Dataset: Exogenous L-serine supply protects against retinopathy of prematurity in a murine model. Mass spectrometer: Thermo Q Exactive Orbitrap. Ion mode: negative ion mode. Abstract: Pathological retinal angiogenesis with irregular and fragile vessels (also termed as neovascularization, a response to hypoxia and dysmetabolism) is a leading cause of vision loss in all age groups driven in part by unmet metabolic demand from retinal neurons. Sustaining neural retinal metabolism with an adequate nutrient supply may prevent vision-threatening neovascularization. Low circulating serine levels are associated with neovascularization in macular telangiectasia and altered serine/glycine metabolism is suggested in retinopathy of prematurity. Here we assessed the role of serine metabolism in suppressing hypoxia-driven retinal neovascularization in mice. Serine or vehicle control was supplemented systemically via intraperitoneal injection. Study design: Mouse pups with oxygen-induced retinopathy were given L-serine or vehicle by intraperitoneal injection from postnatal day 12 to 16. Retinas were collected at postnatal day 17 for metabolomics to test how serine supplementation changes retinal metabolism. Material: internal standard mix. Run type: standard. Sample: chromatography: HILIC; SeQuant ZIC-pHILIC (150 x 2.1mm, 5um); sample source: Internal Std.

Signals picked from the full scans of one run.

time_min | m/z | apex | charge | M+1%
6.90 | 177.040 | 1.9e4 | - | -
6.90 | 135.019 | 1.7e4 | - | -
6.90 | 370.867 | 1.5e4 | - | -
6.90 | 230.067 | 1.1e4 | - | -
6.90 | 165.040 | 1.1e4 | - | -
6.90 | 203.067 | 9.7e3 | - | -
6.90 | 189.040 | 9.5e3 | - | -
6.90 | 162.029 | 9.0e3 | - | -
6.90 | 144.019 | 7.5e3 | - | -
6.90 | 96.019 | 7.3e3 | - | -
6.90 | 174.085 | 7.1e3 | - | -
6.90 | 195.087 | 6.4e3 | - | -
6.92 | 107.015 | 2.0e4 | - | -
6.92 | 219.087 | 1.4e4 | - | -
6.92 | 141.019 | 1.4e4 | - | -
6.92 | 149.034 | 1.2e4 | - | -
6.92 | 88.498 | 1.0e4 | - | -
6.92 | 231.087 | 1.0e4 | - | -
6.92 | 236.093 | 9.7e3 | - | -
6.92 | 239.067 | 9.6e3 | - | -
6.92 | 69.925 | 8.3e3 | - | -
6.92 | 271.094 | 7.5e3 | - | -
6.92 | 247.094 | 7.1e3 | - | -
6.92 | 145.039 | 7.0e3 | - | -
6.92 | 198.041 | 5.4e3 | - | -
6.95 | 173.057 | 7.3e3 | - | -
6.95 | 265.120 | 6.2e3 | - | -
6.95 | 109.019 | 6.1e3 | - | -
7.01 | 227.034 | 7.1e3 | - | -
7.04 | 121.028 | 1.4e4 | - | -
7.04 | 84.779 | 1.2e4 | - | -
7.04 | 277.144 | 7.3e3 | - | -
7.04 | 102.055 | 6.2e3 | - | -
7.04 | 175.042 | 6.0e3 | - | -
7.06 | 195.904 | 1.4e4 | - | -
7.06 | 78.393 | 1.1e4 | - | -
7.06 | 173.065 | 9.6e3 | - | -
7.06 | 100.691 | 8.9e3 | - | -
7.06 | 217.091 | 8.4e3 | - | -
7.06 | 283.030 | 8.3e3 | - | -
7.06 | 235.072 | 7.6e3 | - | -
7.06 | 114.018 | 7.6e3 | - | -
7.06 | 78.362 | 6.4e3 | - | -
7.06 | 109.060 | 5.9e3 | - | -
7.06 | 281.114 | 5.8e3 | - | -
7.10 | 94.963 | 2.3e4 | - | -
7.10 | 162.959 | 9.6e3 | - | -
7.10 | 168.979 | 5.6e3 | - | -
7.15 | 134.058 | 1.6e4 | - | -
7.15 | 188.938 | 9.8e3 | - | -
7.15 | 304.927 | 7.5e3 | - | -
7.15 | 334.937 | 7.1e3 | - | -
7.15 | 272.882 | 6.1e3 | - | -
7.17 | 121.028 | 1.3e4 | - | -
7.17 | 126.055 | 9.2e3 | - | -
7.17 | 313.174 | 7.8e3 | - | -
7.17 | 143.081 | 7.1e3 | - | -
7.17 | 85.039 | 7.0e3 | - | -
7.17 | 216.829 | 6.9e3 | - | -
7.17 | 187.236 | 6.3e3 | - | -
7.17 | 629.318 | 5.8e3 | - | -
7.19 | 134.046 | 1.7e4 | - | -
7.19 | 124.990 | 1.2e4 | - | -
7.19 | 244.083 | 9.8e3 | - | -
7.19 | 84.780 | 7.6e3 | - | -
7.19 | 76.956 | 7.5e3 | - | -
7.19 | 109.019 | 6.8e3 | - | -
7.19 | 88.499 | 6.2e3 | - | -
7.19 | 279.698 | 5.4e3 | - | -
7.21 | 267.232 | 9.2e3 | - | -
7.21 | 78.393 | 8.5e3 | - | -
7.24 | 121.028 | 1.7e4 | - | -
7.24 | 174.139 | 6.7e3 | - | -
7.26 | 371.186 | 3.0e4 | - | -
7.26 | 370.045 | 1.7e4 | - | -
7.26 | 575.280 | 7.3e3 | - | -
7.26 | 226.949 | 7.2e3 | - | -
7.26 | 320.055 | 7.2e3 | - | -
7.26 | 220.145 | 5.7e3 | - | -
7.26 | 353.214 | 5.4e3 | - | -
7.28 | 184.070 | 7.8e3 | - | -
7.28 | 174.056 | 6.4e3 | - | -
7.28 | 203.104 | 6.4e3 | - | -
7.32 | 156.074 | 3.0e4 | - | -
7.32 | 347.060 | 8.8e3 | - | -
7.32 | 160.087 | 8.7e3 | - | -
7.32 | 107.060 | 8.7e3 | - | -
7.32 | 271.130 | 7.5e3 | - | -
7.32 | 112.984 | 7.3e3 | - | -
7.32 | 213.096 | 7.2e3 | - | -
7.32 | 273.109 | 6.8e3 | - | -
7.32 | 258.098 | 6.7e3 | - | -
7.32 | 311.294 | 6.7e3 | - | -
7.32 | 111.038 | 6.6e3 | - | -
7.32 | 145.014 | 6.6e3 | - | -
7.32 | 684.635 | 6.2e3 | - | -
7.32 | 189.040 | 5.7e3 | - | -
7.32 | 283.130 | 5.6e3 | - | -
7.34 | 94.040 | 1.4e4 | - | -
7.34 | 254.104 | 9.1e3 | - | -
7.34 | 294.110 | 8.4e3 | - | -
7.34 | 183.030 | 7.5e3 | - | -
7.34 | 124.058 | 7.3e3 | - | -
7.37 | 214.090 | 1.8e4 | - | -
7.37 | 175.097 | 7.6e3 | - | -
7.37 | 157.330 | 6.2e3 | - | -
7.39 | 209.057 | 9.3e3 | - | -
7.39 | 121.003 | 7.5e3 | - | -
7.39 | 147.074 | 6.6e3 | - | -
7.41 | 131.060 | 1.2e4 | - | -
7.41 | 109.051 | 9.6e3 | - | -
7.41 | 195.087 | 6.2e3 | - | -
7.43 | 227.092 | 8.0e3 | - | -
7.43 | 281.114 | 7.6e3 | - | -
7.43 | 148.087 | 6.7e3 | - | -
7.43 | 226.091 | 6.4e3 | - | -
7.43 | 105.032 | 6.3e3 | - | -
7.43 | 94.003 | 6.2e3 | - | -
7.43 | 828.435 | 5.9e3 | - | -
7.43 | 185.065 | 5.7e3 | - | -
7.45 | 203.075 | 6.4e3 | - | -
7.47 | 293.178 | 7.6e3 | - | -
7.47 | 332.883 | 6.9e3 | - | -
7.47 | 313.174 | 6.7e3 | - | -
7.47 | 148.972 | 6.2e3 | - | -
7.50 | 84.778 | 8.9e3 | - | -
7.50 | 188.020 | 8.5e3 | - | -
7.50 | 222.000 | 7.8e3 | - | -
7.50 | 188.064 | 6.2e3 | - | -
7.50 | 154.911 | 6.2e3 | - | -
7.52 | 159.008 | 9.9e3 | - | -
7.54 | 156.950 | 7.1e3 | - | -
7.54 | 335.901 | 7.0e3 | - | -
7.56 | 187.107 | 1.6e4 | - | -
7.56 | 272.882 | 5.4e3 | - | -
7.59 | 175.023 | 6.5e3 | - | -
7.61 | 312.898 | 6.8e3 | - | -
7.61 | 100.691 | 5.8e3 | - | -
7.63 | 234.931 | 1.7e4 | - | -
7.63 | 198.979 | 1.3e4 | - | -
7.63 | 385.990 | 9.9e3 | - | -
7.63 | 311.901 | 9.5e3 | - | -
7.63 | 72.992 | 7.4e3 | - | -
7.63 | 168.979 | 6.1e3 | - | -
7.63 | 227.034 | 6.1e3 | - | -
7.63 | 196.935 | 6.0e3 | - | -
7.65 | 133.044 | 2.0e4 | - | -
7.65 | 201.112 | 1.8e4 | - | -
7.65 | 156.030 | 1.5e4 | - | -
7.65 | 301.999 | 1.3e4 | - | -
7.65 | 170.995 | 1.1e4 | - | -
7.65 | 337.183 | 8.2e3 | - | -
7.65 | 353.991 | 7.0e3 | - | -
7.65 | 281.114 | 7.0e3 | - | -
7.65 | 257.239 | 6.8e3 | - | -
7.65 | 256.094 | 6.8e3 | - | -
7.65 | 114.900 | 6.6e3 | - | -
7.65 | 337.897 | 6.5e3 | - | -
7.65 | 103.029 | 6.3e3 | - | -
7.65 | 238.072 | 5.4e3 | - | -
7.67 | 254.905 | 9.8e3 | - | -
7.70 | 135.066 | 2.9e4 | - | -
7.70 | 121.028 | 1.9e4 | - | -
7.70 | 134.058 | 1.0e4 | - | -
7.70 | 313.174 | 8.2e3 | - | -
7.70 | 163.069 | 6.9e3 | - | -
7.70 | 123.038 | 6.5e3 | - | -
7.70 | 154.989 | 6.1e3 | - | -
7.70 | 109.003 | 6.0e3 | - | -
7.70 | 96.044 | 5.9e3 | - | -
7.70 | 217.091 | 5.5e3 | - | -
7.70 | 279.697 | 5.4e3 | - | -
7.72 | 323.167 | 7.4e3 | - | -
7.72 | 906.208 | 5.9e3 | - | -
7.74 | 208.061 | 8.0e3 | - | -
7.74 | 214.091 | 6.4e3 | - | -
7.74 | 162.029 | 6.4e3 | - | -
7.74 | 236.093 | 5.8e3 | - | -
7.77 | 80.916 | 2.6e4 | - | -
7.77 | 78.918 | 2.3e4 | - | -
7.77 | 167.850 | 1.9e4 | - | -
7.77 | 178.814 | 1.6e4 | - | -
7.77 | 176.816 | 8.5e3 | - | -
7.77 | 175.042 | 5.7e3 | - | -
7.79 | 169.848 | 2.4e4 | - | -
7.79 | 171.846 | 8.6e3 | - | -
7.79 | 99.055 | 5.6e3 | - | -
7.81 | 106.020 | 3.6e4 | - | -
7.81 | 94.963 | 2.2e4 | - | -
7.81 | 107.015 | 1.4e4 | - | -
7.81 | 122.966 | 9.6e3 | - | -
7.81 | 93.028 | 6.9e3 | - | -
7.81 | 250.084 | 6.7e3 | - | -
7.81 | 126.066 | 6.1e3 | - | -
7.81 | 101.005 | 5.6e3 | - | -
7.84 | 347.042 | 1.0e4 | - | -
7.84 | 205.108 | 7.5e3 | - | -
7.84 | 192.902 | 7.3e3 | - | -
7.84 | 244.119 | 7.0e3 | - | -
7.84 | 69.924 | 6.4e3 | - | -
7.84 | 353.990 | 6.0e3 | - | -
7.84 | 222.914 | 5.5e3 | - | -
7.84 | 153.029 | 5.4e3 | - | -
7.86 | 179.033 | 2.4e4 | - | -
7.88 | 107.015 | 1.1e4 | - | -
7.88 | 239.068 | 8.0e3 | - | -
7.88 | 254.104 | 7.5e3 | - | -
7.88 | 199.098 | 7.3e3 | - | -
7.88 | 108.044 | 7.0e3 | - | -
7.88 | 105.032 | 6.2e3 | - | -
7.90 | 135.044 | 1.1e4 | - | -
7.90 | 156.950 | 1.0e4 | - | -
7.90 | 100.691 | 6.3e3 | - | -
7.90 | 332.883 | 6.0e3 | - | -
7.90 | 258.099 | 5.9e3 | - | -
7.90 | 102.055 | 5.9e3 | - | -
7.90 | 272.882 | 5.4e3 | - | -
7.93 | 127.075 | 3.2e4 | - | -
7.93 | 277.143 | 7.5e3 | - | -
7.93 | 152.001 | 6.8e3 | - | -
7.95 | 117.019 | 2.1e4 | - | -
7.95 | 78.393 | 7.3e3 | - | -
7.95 | 123.038 | 7.2e3 | - | -
7.95 | 136.862 | 5.7e3 | - | -
7.98 | 223.797 | 5.6e3 | - | -
7.98 | 283.060 | 5.5e3 | - | -
7.98 | 72.992 | 5.4e3 | - | -
8.00 | 297.197 | 1.6e4 | - | -
8.00 | 123.030 | 9.5e3 | - | -
8.00 | 84.779 | 8.5e3 | - | -
8.00 | 283.030 | 6.3e3 | - | -
8.02 | 134.058 | 1.1e4 | - | -
8.04 | 136.100 | 2.0e4 | - | -
8.04 | 184.993 | 5.8e3 | - | -
8.07 | 119.047 | 7.2e3 | - | -
8.07 | 172.916 | 7.0e3 | - | -
8.07 | 109.003 | 5.4e3 | - | -
8.09 | 177.096 | 9.0e3 | - | -
8.09 | 333.051 | 7.8e3 | - | -
8.09 | 120.043 | 6.6e3 | - | -
8.09 | 137.074 | 5.8e3 | - | -
8.11 | 156.943 | 3.4e4 | - | -
8.11 | 84.044 | 7.3e3 | - | -
8.11 | 86.032 | 7.0e3 | - | -
8.16 | 126.055 | 6.8e3 | - | -
8.16 | 115.050 | 6.1e3 | - | -
8.16 | 253.120 | 5.4e3 | - | -
8.18 | 199.036 | 2.1e4 | - | -
8.18 | 256.913 | 5.6e3 | - | -
8.20 | 178.982 | 2.2e4 | - | -
8.20 | 162.959 | 1.5e4 | - | -
8.22 | 205.831 | 2.8e4 | 1 | 22
8.22 | 197.992 | 1.7e4 | - | -
8.22 | 198.864 | 1.7e4 | - | -
8.22 | 134.865 | 7.9e3 | - | -
8.22 | 342.997 | 5.8e3 | - | -
8.25 | 94.963 | 2.1e4 | - | -
8.27 | 106.020 | 2.7e4 | - | -
8.29 | 203.833 | 3.4e4 | - | -
8.29 | 134.972 | 2.9e4 | - | -
8.29 | 132.866 | 2.5e4 | - | -
8.29 | 294.887 | 1.1e4 | - | -
8.29 | 107.015 | 9.0e3 | - | -
8.29 | 228.914 | 8.9e3 | - | -
8.29 | 194.008 | 8.5e3 | - | -
8.29 | 207.029 | 8.1e3 | - | -
8.29 | 227.034 | 7.9e3 | - | -
8.29 | 114.900 | 7.9e3 | - | -
8.29 | 136.862 | 7.0e3 | - | -
8.29 | 337.905 | 6.6e3 | - | -
8.29 | 196.935 | 6.6e3 | - | -
8.29 | 183.030 | 6.1e3 | - | -
8.29 | 136.998 | 5.9e3 | - | -
8.29 | 309.152 | 5.6e3 | - | -
8.32 | 129.018 | 2.5e4 | - | -
8.32 | 124.006 | 2.4e4 | - | -
8.32 | 191.018 | 1.6e4 | - | -
8.32 | 210.912 | 1.6e4 | - | -
8.32 | 204.912 | 1.5e4 | - | -
8.32 | 207.829 | 1.1e4 | - | -
8.32 | 118.992 | 6.9e3 | - | -
8.32 | 208.062 | 5.4e3 | - | -
8.34 | 156.954 | 1.3e4 | - | -
8.34 | 136.935 | 9.9e3 | - | -
8.34 | 228.931 | 7.9e3 | - | -
8.36 | 174.961 | 1.6e4 | - | -
8.36 | 172.998 | 1.0e4 | - | -
8.36 | 244.904 | 7.1e3 | - | -
8.36 | 76.981 | 6.6e3 | - | -
8.36 | 109.003 | 6.2e3 | - | -
8.36 | 154.981 | 5.8e3 | - | -
8.36 | 222.914 | 5.8e3 | - | -
8.36 | 197.996 | 5.7e3 | - | -
8.38 | 188.938 | 1.3e4 | - | -
8.38 | 218.975 | 1.2e4 | - | -
8.38 | 172.070 | 1.0e4 | - | -
8.38 | 140.001 | 7.3e3 | - | -
8.38 | 250.905 | 6.9e3 | - | -
8.38 | 312.898 | 5.8e3 | - | -
8.41 | 106.020 | 2.1e4 | - | -
8.41 | 370.867 | 1.3e4 | - | -
8.41 | 188.093 | 1.2e4 | - | -
8.41 | 218.067 | 7.8e3 | - | -
8.41 | 141.019 | 7.5e3 | - | -
8.41 | 215.104 | 6.5e3 | - | -
8.41 | 192.076 | 6.3e3 | - | -
8.41 | 162.029 | 6.1e3 | - | -
8.41 | 176.064 | 5.8e3 | - | -
8.43 | 94.996 | 2.2e4 | - | -
8.43 | 186.112 | 1.5e4 | - | -
8.43 | 304.927 | 9.4e3 | - | -
8.43 | 283.030 | 8.2e3 | - | -
8.43 | 163.111 | 7.3e3 | - | -
8.43 | 115.938 | 6.1e3 | - | -
8.45 | 106.060 | 3.0e4 | - | -
8.45 | 137.071 | 6.7e3 | - | -
8.45 | 221.999 | 6.6e3 | - | -
8.45 | 224.929 | 6.2e3 | - | -
8.45 | 129.044 | 5.6e3 | - | -
8.47 | 111.936 | 1.8e4 | - | -
8.47 | 143.035 | 1.6e4 | - | -
8.47 | 134.058 | 7.4e3 | - | -
8.47 | 177.096 | 7.3e3 | - | -
8.47 | 69.008 | 6.9e3 | - | -
8.47 | 219.087 | 6.9e3 | - | -
8.47 | 108.044 | 6.4e3 | - | -
8.47 | 84.777 | 5.7e3 | - | -
8.47 | 143.070 | 5.5e3 | - | -
8.47 | 87.008 | 5.4e3 | - | -
8.50 | 200.910 | 1.1e4 | - | -
8.50 | 172.915 | 9.3e3 | - | -
8.50 | 297.197 | 8.1e3 | - | -
8.50 | 138.939 | 7.5e3 | - | -
8.50 | 334.937 | 7.3e3 | - | -
8.50 | 129.091 | 6.2e3 | - | -
8.50 | 317.803 | 5.7e3 | - | -
8.52 | 311.069 | 3.5e4 | - | -
8.52 | 139.937 | 2.4e4 | - | -
8.52 | 121.028 | 1.9e4 | - | -
8.52 | 186.932 | 1.8e4 | - | -
8.52 | 313.809 | 1.3e4 | - | -
8.52 | 105.018 | 1.0e4 | - | -
8.52 | 315.808 | 9.3e3 | - | -
8.52 | 471.117 | 7.9e3 | - | -
8.54 | 187.096 | 2.8e4 | - | -
8.54 | 71.013 | 1.9e4 | - | -
8.54 | 226.875 | 1.8e4 | - | -
8.54 | 226.872 | 1.7e4 | - | -
8.54 | 228.870 | 9.8e3 | - | -
8.54 | 207.864 | 8.2e3 | - | -
8.54 | 321.100 | 5.9e3 | - | -
8.56 | 217.835 | 1.5e4 | - | -
8.56 | 72.992 | 8.8e3 | - | -
8.56 | 135.970 | 7.6e3 | - | -
8.56 | 137.132 | 6.1e3 | - | -
8.56 | 114.018 | 5.5e3 | - | -
8.56 | 272.882 | 5.4e3 | - | -
8.56 | 101.005 | 5.4e3 | - | -
8.59 | 314.150 | 1.0e4 | - | -
8.59 | 272.026 | 6.6e3 | - | -
8.61 | 331.103 | 3.1e4 | - | -
8.61 | 203.833 | 1.8e4 | - | -
8.61 | 156.052 | 1.8e4 | - | -
8.61 | 153.053 | 1.7e4 | - | -
8.61 | 194.049 | 1.6e4 | - | -
8.61 | 350.004 | 1.0e4 | - | -
8.61 | 167.020 | 8.9e3 | - | -
8.61 | 405.999 | 8.7e3 | - | -
8.61 | 300.013 | 5.7e3 | - | -
8.61 | 133.013 | 5.6e3 | - | -
8.61 | 260.021 | 5.4e3 | - | -
8.63 | 147.030 | 1.1e4 | - | -
8.63 | 220.083 | 6.1e3 | - | -
8.63 | 179.092 | 5.8e3 | - | -
8.65 | 238.039 | 5.7e3 | - | -
8.68 | 214.012 | 1.2e4 | - | -
8.70 | 319.006 | 1.8e4 | - | -
8.70 | 364.888 | 1.7e4 | - | -
8.70 | 293.027 | 1.7e4 | - | -
8.70 | 328.958 | 8.7e3 | - | -
8.70 | 289.907 | 8.0e3 | - | -
8.70 | 93.045 | 7.4e3 | - | -
8.70 | 361.053 | 7.4e3 | - | -
8.72 | 287.910 | 2.1e4 | - | -
8.72 | 268.900 | 1.3e4 | - | -
8.72 | 130.956 | 1.1e4 | - | -
8.72 | 222.967 | 9.3e3 | - | -
8.72 | 226.800 | 9.1e3 | - | -
8.72 | 366.885 | 8.1e3 | - | -
8.72 | 280.937 | 7.9e3 | - | -
8.74 | 138.859 | 2.2e4 | - | -
8.74 | 136.890 | 1.3e4 | - | -
8.74 | 160.841 | 6.7e3 | - | -
8.74 | 218.067 | 5.7e3 | - | -
8.77 | 220.970 | 2.6e4 | - | -
8.77 | 258.920 | 1.7e4 | - | -
8.77 | 330.918 | 1.5e4 | - | -
8.77 | 98.966 | 1.4e4 | - | -
8.77 | 197.807 | 1.1e4 | - | -
8.77 | 195.809 | 1.0e4 | - | -
